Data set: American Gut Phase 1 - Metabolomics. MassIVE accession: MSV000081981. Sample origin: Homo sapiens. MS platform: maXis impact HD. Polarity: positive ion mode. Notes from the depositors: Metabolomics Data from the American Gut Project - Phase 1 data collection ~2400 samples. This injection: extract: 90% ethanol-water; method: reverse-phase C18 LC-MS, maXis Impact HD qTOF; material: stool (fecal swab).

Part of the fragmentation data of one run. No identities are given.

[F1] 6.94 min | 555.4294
89.0591[417]|133.0851[246]|177.1116[192]|255.2324[9999]|256.2354[1948]
493.3174[203]|537.4005[1544]|538.4054[549]|553.3340[337]|555.4290[487]

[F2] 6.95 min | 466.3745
89.0621[139]|133.0838[288]|156.1198[127]|225.0466[147]|227.2049[281]
255.2332[9999]|256.2362[1929]|257.2395[246]|449.3439[1213]|450.3525[405]

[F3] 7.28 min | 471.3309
89.0541[739]|133.0971[640]|183.1762[665]|188.0432[763]|216.9989[936]
221.1224[739]|357.2613[1010]|429.1692[714]|457.3284[1108]|471.3307[9999]

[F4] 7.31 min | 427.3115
99.1159[6441]|120.0820[5998]|166.0811[5332]|179.1763[5109]|211.0708[9105]
247.2462[7549]|291.1321[5109]|391.3267[5998]|425.2951[9999]|425.3567[6217]

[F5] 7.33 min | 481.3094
87.0460[630]|89.0585[923]|133.0881[1544]|171.1333[417]|177.1124[2147]
222.1408[417]|283.2647[7480]|284.2708[1313]|479.3391[577]|481.3076[9999]

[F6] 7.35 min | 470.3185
171.0629[1803]|177.1144[1748]|191.1880[2022]|222.1434[1858]|229.0462[1639]
283.2664[9999]|284.2665[3880]|285.2761[2294]|467.2921[1858]|470.3210[6883]

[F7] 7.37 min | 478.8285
98.9843[2522]|128.0756[1651]|239.2352[1651]|240.2480[1743]|255.2398[2661]
283.2633[9999]|284.2628[3532]|290.0968[1789]|331.2561[1789]|470.3091[2156]

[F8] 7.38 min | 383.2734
95.0847[8332]|132.0977[8806]|142.0786[5000]|173.9909[6903]|179.1786[6189]
255.0754[5473]|328.9212[5236]|329.8950[6189]|367.3126[7612]|381.3372[9999]

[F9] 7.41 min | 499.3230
135.1045[399]|255.2185[363]|261.2585[544]|319.3076[665]|377.2314[604]
381.6865[399]|461.3317[351]|473.2023[411]|497.3554[387]|499.3236[9999]

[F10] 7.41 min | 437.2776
98.9817[9999]|116.9938[2389]|133.0874[2488]|235.2404[1692]|257.2378[1642]
283.2669[3982]|291.2257[1642]|377.2704[4875]|417.3327[2139]|435.2975[1841]

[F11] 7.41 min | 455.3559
123.0809[4000]|153.1315[4167]|180.9248[5667]|181.9642[5167]|227.0871[4335]
303.2392[4335]|307.2558[4667]|409.3361[9999]|418.0948[4835]|453.3328[7335]

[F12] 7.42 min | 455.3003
87.0475[452]|163.1440[452]|165.1686[336]|173.1233[349]|197.1506[388]
230.1313[349]|249.1167[388]|262.2092[362]|453.3111[917]|455.2982[9999]

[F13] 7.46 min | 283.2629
95.0883[878]|147.1089[707]|187.1109[683]|191.8282[1146]|221.1072[683]
242.2435[585]|254.1391[683]|259.9023[512]|266.2604[439]|283.2640[9999]

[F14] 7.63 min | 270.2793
85.0996[156]|127.0740[187]|151.1454[210]|159.1588[171]|160.1172[179]
219.2527[257]|236.7943[242]|270.2809[9999]

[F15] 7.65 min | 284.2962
163.1496[481]|175.0166[732]|209.1600[778]|209.8919[595]|255.1491[801]
282.2809[663]|284.2964[9999]

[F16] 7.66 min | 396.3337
86.0977[5351]|123.1181[706]|132.1024[9999]|133.1072[1853]|205.1604[794]
265.2492[1705]|274.2661[794]|303.1644[706]|350.3458[1559]|351.3177[970]

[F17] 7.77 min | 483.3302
98.9875[962]|155.0843[722]|221.1382[1256]|264.9595[749]|283.2041[829]
342.9499[829]|425.3148[722]|481.1678[749]|481.3544[9999]|483.3322[4277]

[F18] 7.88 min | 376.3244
93.0367[678]|99.1205[734]|150.0524[791]|153.0979[876]|163.1481[1045]
227.2068[791]|231.2086[932]|234.2314[904]|240.2664[961]|376.3230[9999]

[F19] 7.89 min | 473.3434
89.0602[2237]|95.0871[928]|98.9829[1119]|133.0854[1023]|175.1328[1380]
177.1131[1262]|311.2937[9999]|312.2981[1833]|324.3305[1310]|471.3377[3452]

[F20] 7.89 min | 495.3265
85.1021[828]|89.0588[2986]|124.0821[1072]|131.0688[692]|133.0873[1710]
177.1147[1737]|221.1367[679]|311.2945[8954]|493.3618[651]|495.3233[9999]

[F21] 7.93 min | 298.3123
87.0475[289]|124.1168[289]|145.1002[352]|173.0783[327]|256.2668[3447]
257.2668[679]|280.2586[377]|280.2975[314]|296.2999[440]|298.3134[9999]

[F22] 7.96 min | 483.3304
87.0786[550]|88.0489[749]|115.0737[617]|226.8728[441]|315.1735[529]
388.3278[529]|417.4151[683]|430.8899[1123]|481.3633[947]|483.3322[9999]

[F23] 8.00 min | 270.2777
97.1046[815]|136.1118[544]|142.9671[785]|249.0295[815]|268.2697[514]
270.2761[9999]

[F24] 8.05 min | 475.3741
98.9816[1959]|103.0371[720]|209.0999[1066]|215.1826[864]|299.1875[634]
311.2977[9999]|312.2950[2824]|408.8326[1383]|455.8593[663]|472.3324[2018]

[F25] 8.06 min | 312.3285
83.0885[334]|128.0616[271]|149.1326[251]|152.1536[417]|171.1569[271]
193.1218[261]|293.2266[334]|309.9295[271]|310.3121[605]|312.3254[9999]

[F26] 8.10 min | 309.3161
77.0368[893]|85.0310[1741]|87.0308[1205]|95.0852[1071]|154.1284[1295]
214.8748[1250]|244.8831[1428]|269.3023[1161]|299.1004[1071]|309.3180[9999]

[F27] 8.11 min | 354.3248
111.1178[1104]|131.0883[1948]|167.1830[1039]|312.3207[1428]|313.2996[1526]
326.8125[876]|331.3018[9999]|332.3028[844]|349.3101[1396]|354.3248[1330]

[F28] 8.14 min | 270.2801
88.0753[348]|97.1017[333]|99.0474[301]|100.1223[507]|137.1291[380]
244.0589[792]|254.2477[285]|270.2810[9999]

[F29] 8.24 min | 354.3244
77.0071[1484]|107.0534[1061]|113.0792[1817]|117.0729[3364]|147.0841[1666]
275.3119[1121]|313.2955[2394]|331.3052[9999]|332.3063[2849]|354.3245[3181]

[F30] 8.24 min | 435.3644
85.1035[669]|98.9844[9999]|116.9945[759]|157.1257[450]|182.9978[489]
197.0592[386]|267.1782[785]|416.2050[386]|433.2968[1725]|433.3350[412]

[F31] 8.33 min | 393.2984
109.1012[1058]|110.1076[643]|113.1368[622]|149.0235[3984]|150.0277[1535]
151.0278[809]|267.2781[1058]|331.8372[539]|391.2182[436]|393.2956[9999]

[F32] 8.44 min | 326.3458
98.9850[810]|109.1023[682]|186.2208[1578]|193.1522[682]|280.1627[640]
284.2935[3540]|285.2245[661]|285.3152[789]|324.3251[704]|326.3448[9999]

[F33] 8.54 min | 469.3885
298.1032[648]|391.3493[497]|427.7369[377]|454.3656[422]|466.3967[467]
466.5376[1461]|467.2764[422]|467.3502[542]|467.5516[392]|469.3901[9999]

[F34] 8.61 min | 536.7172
87.0451[2450]|117.0928[6259]|175.1322[2649]|186.1214[1490]|225.0458[1589]
233.1673[1291]|282.2778[9999]|283.2790[2119]|299.0627[2517]|300.3071[1291]

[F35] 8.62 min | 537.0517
81.0306[3942]|99.0787[1955]|101.0975[1891]|115.0747[2019]|117.0904[6152]
146.1126[2212]|175.1333[1731]|233.1812[2788]|282.2805[9999]|299.3097[2917]

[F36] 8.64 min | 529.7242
87.0442[1400]|99.0790[2064]|117.0918[8993]|175.1345[9999]|233.1761[3610]
234.1783[1056]|291.2199[1499]|292.2162[1179]|339.3232[1081]|527.3407[1278]

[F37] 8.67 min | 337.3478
77.0084[1576]|83.0850[1781]|95.0862[1747]|111.1224[1883]|183.1748[1610]
191.1836[1506]|197.2236[1267]|207.2080[1199]|298.3106[1199]|337.3484[9999]

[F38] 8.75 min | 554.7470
81.0308[7810]|117.0909[9532]|157.1226[7655]|186.1231[8594]|213.1703[7188]
228.2094[5469]|233.1759[5155]|251.1889[5469]|551.6301[9999]|552.5670[5313]

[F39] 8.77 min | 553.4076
117.0892[1676]|175.1347[2138]|176.1346[891]|186.1254[998]|233.1780[1088]
487.3233[891]|550.6232[2085]|551.3730[767]|551.5203[1212]|553.4021[9999]

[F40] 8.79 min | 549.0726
99.0778[1085]|101.0987[835]|117.0902[9999]|135.1021[1018]|175.1348[5673]
176.1343[818]|215.1658[818]|233.1754[2622]|291.2296[1636]|546.4963[985]

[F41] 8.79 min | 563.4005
87.0453[2793]|117.0954[1689]|175.1352[1827]|186.1199[1793]|215.1552[1723]
282.2791[6342]|310.3112[3310]|327.3394[1965]|560.3922[2656]|561.3200[9999]

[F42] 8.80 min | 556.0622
81.0316[3696]|117.0908[9999]|146.1126[2988]|157.1050[3366]|175.1341[6000]
186.1230[4936]|215.1455[4126]|233.1758[6479]|244.1644[3112]|291.2192[2303]

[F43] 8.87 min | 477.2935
98.9843[9999]|142.0621[997]|148.1217[1063]|182.1186[1030]|253.0454[1661]
267.1668[997]|365.1731[1628]|421.2365[1993]|435.3681[1262]|439.2333[1030]

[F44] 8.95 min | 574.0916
81.0286[1810]|87.0420[1748]|99.0793[2607]|117.0904[9999]|175.1330[3191]
186.1273[3620]|291.2215[2453]|429.2845[1350]|571.4108[1319]|572.4251[1350]

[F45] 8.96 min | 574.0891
81.0306[4172]|115.0743[2318]|117.0922[9999]|175.1343[7187]|186.1268[6821]
215.1496[2649]|233.1764[5229]|244.1637[2185]|371.2380[2086]|572.0295[3410]

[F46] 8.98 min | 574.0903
81.0316[2780]|117.0908[9999]|175.1342[4565]|186.1273[5288]|215.1476[3444]
233.1732[4648]|244.1723[1639]|313.1943[1473]|487.3278[1473]|572.0386[1867]

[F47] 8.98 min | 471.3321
251.0503[639]|287.0208[722]|290.2918[611]|298.2435[555]|319.0818[722]
410.9216[695]|423.3252[722]|428.0625[1083]|451.2633[750]|471.3256[9999]

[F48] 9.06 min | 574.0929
81.0315[3186]|117.0929[9999]|137.1046[2009]|175.1342[4731]|186.1225[3628]
215.1462[4655]|233.1759[6938]|244.1677[3161]|291.2125[3064]|572.0291[2009]

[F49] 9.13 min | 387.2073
191.0520[1291]|234.1850[1613]|269.7991[1484]|283.0496[2774]|339.3356[1677]
341.1964[3032]|384.2742[1355]|385.1821[1613]|385.2595[9999]|385.3439[2129]

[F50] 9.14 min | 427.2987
85.1045[4051]|117.0907[5443]|121.1023[5950]|137.0557[4051]|151.0595[3544]
167.0727[9999]|178.1018[4556]|184.1363[3417]|365.1189[5316]|425.3797[4556]

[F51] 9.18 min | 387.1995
93.0734[1297]|233.1910[865]|283.1588[702]|319.7650[1297]|328.0268[730]
339.3473[1432]|341.2121[730]|385.2643[4323]|385.3226[676]|387.1987[9999]

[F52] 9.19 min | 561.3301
281.2985[2256]|282.2815[9999]|283.2865[958]|299.3113[1946]|309.3318[1128]
310.3126[7665]|311.3197[918]|559.3804[3025]|559.5207[1227]|561.3283[3474]

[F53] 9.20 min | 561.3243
124.0861[1016]|227.2009[806]|281.2940[971]|282.2814[9999]|299.3147[1192]
309.3266[541]|310.3111[8378]|327.3322[982]|559.3831[5429]|561.3235[3974]

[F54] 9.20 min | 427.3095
165.0928[9999]|175.0683[7023]|179.0707[8508]|261.1992[8297]|277.1828[6385]
305.2123[6806]|317.2426[7233]|346.1938[5532]|354.3374[7444]|425.1677[5742]

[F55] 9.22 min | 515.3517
111.0777[813]|233.1854[1138]|268.1881[1382]|338.3852[840]|367.3573[922]
431.3499[1788]|512.4276[1111]|512.5329[1490]|513.3346[1437]|515.3539[9999]

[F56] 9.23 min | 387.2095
133.9696[2041]|177.0837[1496]|227.1765[2177]|255.1502[1496]|298.8925[2177]
339.3429[1496]|341.1953[4149]|342.1983[1429]|358.2534[1973]|385.2596[9999]

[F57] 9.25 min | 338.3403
85.0991[674]|86.0646[831]|97.0990[1280]|135.1201[674]|198.1916[584]
253.1360[696]|299.1628[652]|320.3037[1169]|322.3231[764]|338.3448[9999]

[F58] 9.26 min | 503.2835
233.1733[498]|356.9451[563]|376.8997[563]|384.9426[823]|412.2630[476]
457.2757[1817]|478.3751[584]|500.4583[606]|501.3405[952]|503.2812[9999]

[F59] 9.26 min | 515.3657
84.0429[9999]|85.0982[6070]|98.9828[5892]|121.1003[6248]|208.9171[7858]
251.0515[5177]|311.1395[5355]|435.3650[5714]|512.5151[6962]|513.5029[6248]

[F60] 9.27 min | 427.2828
87.0679[8999]|97.1015[9663]|117.0910[8663]|165.0918[7663]|166.0955[7663]
179.0664[9327]|203.1300[9999]|212.2031[8663]|239.0904[7331]|316.0035[6663]

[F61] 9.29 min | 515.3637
97.0630[3838]|98.9829[7208]|99.0773[5231]|116.9933[3604]|117.0937[3838]
292.8313[4651]|512.5151[4536]|513.3407[9999]|513.4465[3838]|513.5109[6979]

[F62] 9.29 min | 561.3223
124.0890[1777]|233.1740[971]|282.2803[8158]|299.3015[826]|305.3021[764]
310.3105[7294]|515.3215[744]|559.3804[9999]|559.5322[785]|561.3242[7436]

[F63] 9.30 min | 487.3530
81.0301[6670]|117.0946[5835]|131.1109[5000]|249.1882[6947]|320.2975[6391]
349.2758[7499]|413.3740[9999]|484.3798[8335]|485.0106[5555]|485.3236[7776]

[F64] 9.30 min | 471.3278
86.0989[9999]|117.0923[6742]|205.1081[7209]|206.0542[5346]|227.2261[9071]
307.1138[6044]|359.2668[6044]|392.3454[4883]|469.1542[5580]|469.8241[4649]

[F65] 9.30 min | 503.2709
121.0975[4905]|135.0812[5472]|166.1336[7168]|252.1354[6039]|335.2167[6039]
349.2781[6412]|367.3459[5472]|457.2804[6601]|474.9169[6790]|501.3379[9999]

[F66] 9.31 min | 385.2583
138.0660[3427]|257.0903[4189]|291.1947[3142]|302.8856[2856]|338.2223[3047]
338.3424[4570]|341.1936[6855]|383.2769[7236]|383.3340[7333]|385.2561[9999]

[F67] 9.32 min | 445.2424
85.0994[1119]|95.0891[541]|125.1342[505]|128.0693[578]|392.8076[704]
397.3977[614]|399.2358[1137]|443.2537[686]|443.3313[8393]|445.2408[9999]

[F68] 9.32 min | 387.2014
115.0916[589]|141.0766[537]|329.0811[641]|339.3490[1230]|341.1929[1473]
343.2059[693]|385.1682[572]|385.2570[2131]|385.2991[589]|387.2003[9999]

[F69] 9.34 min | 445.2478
95.0820[694]|135.0820[797]|149.0312[1182]|359.0269[668]|399.2374[1003]
400.2314[720]|443.2181[848]|443.3005[2417]|443.3343[6503]|445.2460[9999]

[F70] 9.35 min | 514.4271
84.0418[1892]|128.0728[1274]|149.0797[1120]|190.8974[1544]|209.1200[1583]
288.3085[1158]|300.2818[1274]|454.4301[1274]|512.5004[1390]|514.4225[9999]

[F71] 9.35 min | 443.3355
103.0758[825]|167.1410[849]|179.0971[684]|185.0512[707]|187.1471[613]
283.1642[660]|347.1290[660]|399.2398[802]|440.5186[637]|443.3319[9999]

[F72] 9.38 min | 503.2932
99.0797[662]|193.0841[688]|233.1729[662]|391.2206[873]|457.2740[1878]
500.4601[688]|501.2366[1111]|501.3466[1799]|501.4065[1217]|503.2857[9999]

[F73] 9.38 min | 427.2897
90.9766[9999]|127.1496[6669]|139.1107[6080]|164.1153[6863]|175.1138[4905]
201.1347[6863]|275.2066[5297]|320.2986[5490]|425.2878[5297]|425.3643[6669]

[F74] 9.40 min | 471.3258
84.0798[513]|85.1021[622]|121.0570[482]|145.1043[498]|183.1781[420]
207.2150[435]|216.1011[420]|385.3466[435]|468.8359[778]|471.3315[9999]

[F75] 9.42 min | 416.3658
119.0858[446]|122.0738[505]|135.0786[396]|150.0692[732]|151.0751[5952]
152.0816[1772]|191.1074[475]|205.1266[604]|414.4145[376]|416.3651[9999]

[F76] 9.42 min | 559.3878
87.0426[1947]|117.0893[963]|124.0853[758]|221.0789[738]|284.3055[758]
515.3203[1455]|538.5138[1968]|556.3698[1004]|556.5366[2274]|559.3834[9999]

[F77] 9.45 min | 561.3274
124.0874[1174]|264.2791[714]|281.2976[748]|282.2796[2856]|299.3041[1207]
310.3129[3791]|515.3127[663]|559.3827[9999]|559.5237[1445]|561.3262[7040]

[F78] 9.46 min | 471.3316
80.9442[490]|116.0828[637]|121.0926[507]|221.2238[343]|241.1666[555]
282.2427[457]|422.2971[392]|423.2618[588]|468.4303[327]|471.3309[9999]

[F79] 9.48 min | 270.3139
98.0575[8666]|111.1175[9337]|148.0891[9999]|156.0079[6001]|158.1544[8331]
161.9619[6667]

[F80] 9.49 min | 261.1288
137.0603[734]|153.0940[489]|257.1133[581]|261.1307[9999]

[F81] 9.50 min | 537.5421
119.0895[936]|120.8767[818]|255.2238[916]|268.9902[760]|281.2947[1832]
282.2789[9999]|283.2823[1578]|299.3077[1578]|308.1227[818]|534.3810[897]

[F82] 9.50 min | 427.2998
83.0854[588]|148.1470[907]|185.0786[662]|190.9070[784]|320.3064[588]
375.9501[539]|425.1989[1103]|425.2907[1030]|425.3961[588]|427.3026[9999]

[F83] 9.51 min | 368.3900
123.0806[893]|151.1115[804]|183.1861[1875]|184.1696[1488]|215.1390[1101]
215.1645[685]|279.2214[774]|348.2611[804]|349.3274[1369]|368.3909[9999]

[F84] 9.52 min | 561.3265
124.0882[835]|282.2818[1398]|283.2816[740]|299.3097[822]|310.3134[1233]
515.3240[534]|558.7778[630]|559.3805[9999]|559.5106[2096]|561.3244[6518]

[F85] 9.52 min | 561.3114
124.0918[583]|281.2972[636]|282.2794[4982]|299.3049[618]|310.3119[1961]
515.3254[1608]|559.2900[636]|559.3810[9999]|559.5171[2226]|561.3167[6855]

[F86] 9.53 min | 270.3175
150.1240[716]|227.2471[981]|270.3166[9999]

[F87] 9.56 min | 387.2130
125.0857[1633]|189.1628[1469]|320.9628[1061]|338.3517[938]|341.1967[2611]
342.2011[1224]|364.8749[1387]|385.2119[1469]|385.2569[9999]|385.2971[2898]

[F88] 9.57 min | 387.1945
91.0518[2974]|169.0858[3243]|269.0800[3919]|283.1538[3784]|301.1588[3650]
302.9781[3379]|341.1894[4597]|342.1968[9999]|385.2043[3650]|385.2564[9596]

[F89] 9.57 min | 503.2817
107.9687[606]|146.1066[570]|190.8992[1177]|307.1943[517]|399.2348[749]
457.2761[3029]|483.3607[464]|501.3430[660]|501.4797[731]|503.2812[9999]

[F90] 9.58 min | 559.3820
99.0785[563]|124.0817[1431]|224.1107[788]|311.2909[547]|432.4517[675]
548.8399[579]|556.3671[1045]|556.5395[804]|557.4185[627]|559.3788[9999]

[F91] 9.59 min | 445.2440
156.1351[929]|173.1153[807]|190.9054[636]|351.8098[391]|359.0327[636]
399.2340[513]|443.3267[4155]|445.2432[9999]

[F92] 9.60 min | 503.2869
121.0626[509]|139.1154[542]|367.2996[591]|458.2771[460]|500.4666[525]
501.2740[542]|501.3054[493]|501.3358[756]|501.3755[723]|503.2814[9999]

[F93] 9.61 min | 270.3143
125.1309[485]|189.1186[414]|254.2439[449]|268.2541[324]|270.3172[9999]

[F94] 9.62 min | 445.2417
107.9640[729]|204.1090[709]|205.0495[687]|268.2050[458]|337.1511[625]
340.1302[542]|399.2362[1459]|443.2878[1395]|443.3334[8080]|445.2393[9999]

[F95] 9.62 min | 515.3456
84.0454[4635]|180.8725[4490]|184.8929[5504]|190.9025[9999]|197.0026[4346]
309.8025[5070]|334.1661[4346]|352.9775[6808]|411.2627[4201]|513.3746[5360]

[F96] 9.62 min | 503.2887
87.0432[2338]|251.0227[2143]|291.2338[1949]|399.2456[4157]|411.2705[3314]
457.2758[3248]|466.0586[1949]|501.2950[2922]|501.3391[9999]|501.3687[5714]

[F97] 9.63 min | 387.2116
117.0930[1214]|135.1153[1502]|149.1309[1328]|207.1306[1675]|238.1463[1906]
327.1311[1733]|341.1994[4160]|371.2382[2023]|385.2574[9999]|385.2984[2254]

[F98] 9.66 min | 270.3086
107.0840[9459]|114.0894[9999]|142.1701[8110]|195.1769[6757]

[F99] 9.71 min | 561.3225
97.1053[697]|282.2820[1650]|284.2962[555]|299.2798[555]|310.3126[683]
327.3372[668]|515.3146[1223]|559.3831[7114]|559.5129[2106]|561.3243[9999]

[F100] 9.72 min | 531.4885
87.0432[1182]|191.8996[600]|251.0444[619]|257.2337[638]|306.8147[826]
425.8764[732]|529.3723[1200]|529.4128[676]|529.5630[1144]|531.4913[9999]

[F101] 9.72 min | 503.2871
255.1463[492]|256.2277[492]|411.2660[492]|445.3093[702]|457.2767[1382]
458.2885[843]|465.2629[539]|478.3979[468]|501.3644[1124]|503.2835[9999]

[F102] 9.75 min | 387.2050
144.9125[391]|179.1125[516]|283.1473[391]|284.1790[484]|297.0876[438]
341.1933[1282]|378.2433[328]|385.2139[438]|385.2614[2798]|387.2030[9999]

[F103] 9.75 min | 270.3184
109.0997[398]|154.0871[671]|172.0902[597]|209.2258[547]|230.2480[647]
251.2014[821]|268.2561[448]|270.3156[9999]

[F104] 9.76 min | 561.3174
282.2816[1674]|310.3085[792]|457.2820[628]|458.2816[673]|498.5215[598]
515.2934[702]|515.3209[852]|516.3288[717]|559.3801[9999]|559.5200[2765]

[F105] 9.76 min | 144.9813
121.9662[9999]|122.5074[195]|131.9605[1205]|144.9816[3257]

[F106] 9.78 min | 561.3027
98.9909[491]|117.0944[614]|170.1150[491]|175.1377[491]|282.2782[2193]
310.3140[1526]|515.3183[1193]|559.2127[614]|559.3788[9999]|559.5237[2492]

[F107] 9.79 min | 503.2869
239.1368[484]|241.1028[577]|299.1422[406]|354.3413[608]|407.8173[468]
455.3528[640]|457.2759[1279]|483.0396[468]|501.3438[1217]|503.2851[9999]

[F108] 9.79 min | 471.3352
83.0888[1128]|137.1024[795]|156.9816[692]|186.0513[1205]|315.8810[769]
344.1872[795]|344.2729[666]|427.2752[846]|469.3282[1102]|471.3309[9999]

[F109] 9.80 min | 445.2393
91.0581[415]|205.1597[324]|275.8870[337]|279.0149[454]|342.1574[415]
359.0406[415]|399.2350[1271]|400.2420[597]|443.3359[3903]|445.2422[9999]

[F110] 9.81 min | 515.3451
98.9877[950]|221.0551[518]|256.2724[388]|257.2097[403]|334.1033[561]
357.1420[417]|433.2275[403]|469.3532[431]|480.3852[403]|515.3528[9999]

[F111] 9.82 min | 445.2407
205.0952[387]|225.1751[402]|342.0102[301]|371.2442[301]|387.1989[359]
399.2335[732]|428.4610[387]|442.3153[545]|443.3354[4548]|445.2420[9999]

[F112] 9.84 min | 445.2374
107.9630[420]|109.0869[296]|276.8693[327]|330.2401[483]|342.1963[529]
383.2473[296]|385.2702[592]|399.2413[810]|443.3362[4314]|445.2418[9999]

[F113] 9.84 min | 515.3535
133.0865[458]|156.8330[458]|190.0778[458]|255.1418[397]|284.2681[641]
365.0040[443]|402.7091[519]|469.3109[794]|513.3796[657]|515.3564[9999]

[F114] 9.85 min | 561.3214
265.2571[410]|282.2767[679]|310.3024[917]|444.2732[388]|515.3388[529]
527.4454[388]|553.5804[475]|559.3818[7939]|559.5162[2147]|561.3264[9999]

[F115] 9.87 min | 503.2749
187.1518[2320]|214.1691[2400]|225.1185[2240]|242.1095[2560]|282.2802[2240]
399.2338[3120]|437.1918[2719]|445.2510[2640]|457.2739[7676]|501.3438[9999]

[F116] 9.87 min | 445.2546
107.9671[1878]|223.8037[2817]|265.0210[2549]|277.0790[1878]|279.0800[1812]
329.2939[1610]|399.2341[4695]|427.1694[1678]|443.2969[5972]|443.3358[9999]

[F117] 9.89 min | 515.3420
139.1512[5940]|256.2607[4489]|278.9870[4781]|285.1752[4200]|449.2019[4781]
473.2887[4489]|495.4062[5360]|512.5173[9999]|513.3372[5071]|513.3965[4344]

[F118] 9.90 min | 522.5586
190.9031[3798]|208.9116[950]|282.7186[950]|352.0034[670]|355.2465[754]
358.8173[1424]|449.1731[1312]|506.5346[1006]|519.2861[1340]|522.5610[9999]
